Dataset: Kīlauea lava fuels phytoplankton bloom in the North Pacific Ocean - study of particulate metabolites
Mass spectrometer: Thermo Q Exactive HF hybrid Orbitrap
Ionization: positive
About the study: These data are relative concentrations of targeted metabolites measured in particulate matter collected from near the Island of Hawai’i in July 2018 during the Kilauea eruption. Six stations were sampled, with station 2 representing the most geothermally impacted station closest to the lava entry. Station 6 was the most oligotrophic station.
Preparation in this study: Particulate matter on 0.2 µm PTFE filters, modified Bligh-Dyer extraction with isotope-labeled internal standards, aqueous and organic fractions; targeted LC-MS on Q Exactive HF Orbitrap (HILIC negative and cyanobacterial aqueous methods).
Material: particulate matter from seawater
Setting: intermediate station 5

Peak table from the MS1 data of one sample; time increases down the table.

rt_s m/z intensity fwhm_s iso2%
42 710.5213 7.3e5 1 -
42 112.8960 7.0e5 2 -
42 598.5979 6.6e5 1 -
42 540.6395 6.5e5 2 -
42 714.5148 5.9e5 1 -
42 730.5182 5.6e5 1 -
42 416.6883 4.9e5 2 -
42 202.8561 4.8e5 1 -
42 656.5569 4.7e5 1 -
42 482.6809 4.7e5 2 -
42 550.6235 4.7e5 2 -
42 436.7040 4.5e5 2 -
42 496.6435 4.2e5 1 -
42 154.8803 3.6e5 1 -
42 338.7849 8.4e5 2 -
42 792.4708 8.4e5 1 -
42 662.5914 8.4e5 2 -
42 183.9448 8.3e5 6 -
42 742.5443 8.0e5 2 -
42 620.5921 8.0e5 2 -
42 606.6298 7.9e5 2 -
42 516.6559 7.4e5 2 -
42 504.6752 7.1e5 2 -
42 376.7502 6.9e5 3 -
42 660.5944 6.8e5 2 -
42 744.5412 6.7e5 2 -
42 664.5885 6.4e5 2 -
42 562.6342 6.3e5 2 -
42 532.6511 6.3e5 1 -
42 306.8078 6.3e5 3 -
42 802.4992 6.0e5 2 -
42 612.6043 5.9e5 2 -
42 720.5499 5.9e5 2 -
42 574.6148 5.9e5 1 -
42 202.8739 5.9e5 4 -
42 446.7166 5.4e5 1 -
42 260.8325 5.3e5 4 -
42 300.7704 5.2e5 1 -
42 406.7652 4.8e5 5 -
42 378.7470 4.7e5 2 -
42 175.1189 4.6e5 3 -
42 225.9258 4.4e5 5 -
42 283.8844 4.1e5 2 -
42 227.9229 4.1e5 4 -
42 98.9202 3.9e5 2 -
42 718.5529 3.8e5 2 -
42 222.6027 3.8e5 6 -
42 185.9778 3.2e5 2 -
42 682.5887 8.7e5 2 -
42 686.5825 8.7e5 2 -
42 542.6799 7.4e5 2 -
42 548.6713 7.1e5 2 -
42 810.5313 6.7e5 2 -
42 466.7285 6.5e5 2 -
42 270.8613 6.4e5 2 -
42 444.7364 6.3e5 2 -
42 632.6620 6.1e5 2 -
42 524.6869 6.1e5 1 -
42 386.7783 6.1e5 2 -
42 670.6232 5.8e5 2 -
42 342.7791 5.8e5 2 -
42 750.5759 5.8e5 2 -
42 800.5027 5.7e5 2 -
42 674.6175 5.7e5 2 -
42 754.5695 5.5e5 2 -
42 616.6587 5.4e5 1 -
42 502.6945 5.1e5 2 -
42 270.8434 4.7e5 1 -
42 169.9644 4.6e5 4 -
42 730.5784 4.5e5 1 -
42 440.7856 8.8e5 2 -
42 494.7500 8.3e5 2 -
42 564.7346 8.2e5 1 -
42 692.6175 8.0e5 2 -
42 396.7897 7.5e5 2 -
42 210.9056 7.4e5 2 -
42 448.8172 7.4e5 1 -
42 390.8587 7.4e5 1 -
42 446.8202 7.2e5 1 -
42 752.5731 7.0e5 2 -
42 672.6203 6.7e5 2 -
42 336.8519 6.6e5 2 -
42 348.8137 6.5e5 1 -
42 552.7087 6.0e5 2 -
42 406.7724 5.9e5 2 -
42 702.6463 5.8e5 1 -
42 234.8936 5.4e5 1 -
42 278.8753 5.4e5 2 -
42 508.7731 4.9e5 1 -
42 468.7256 4.5e5 1 -
42 129.0226 4.0e5 14 -
42 396.8071 3.8e5 1 -
42 416.8123 3.4e5 1 -
43 182.0787 8.3e5 1 -
43 220.9344 7.9e5 2 -
43 171.1855 7.2e5 1 -
43 348.8251 5.9e5 3 -
43 290.8664 8.0e5 4 -
43 277.0981 6.1e5 6 -
43 166.0641 5.7e5 3 -
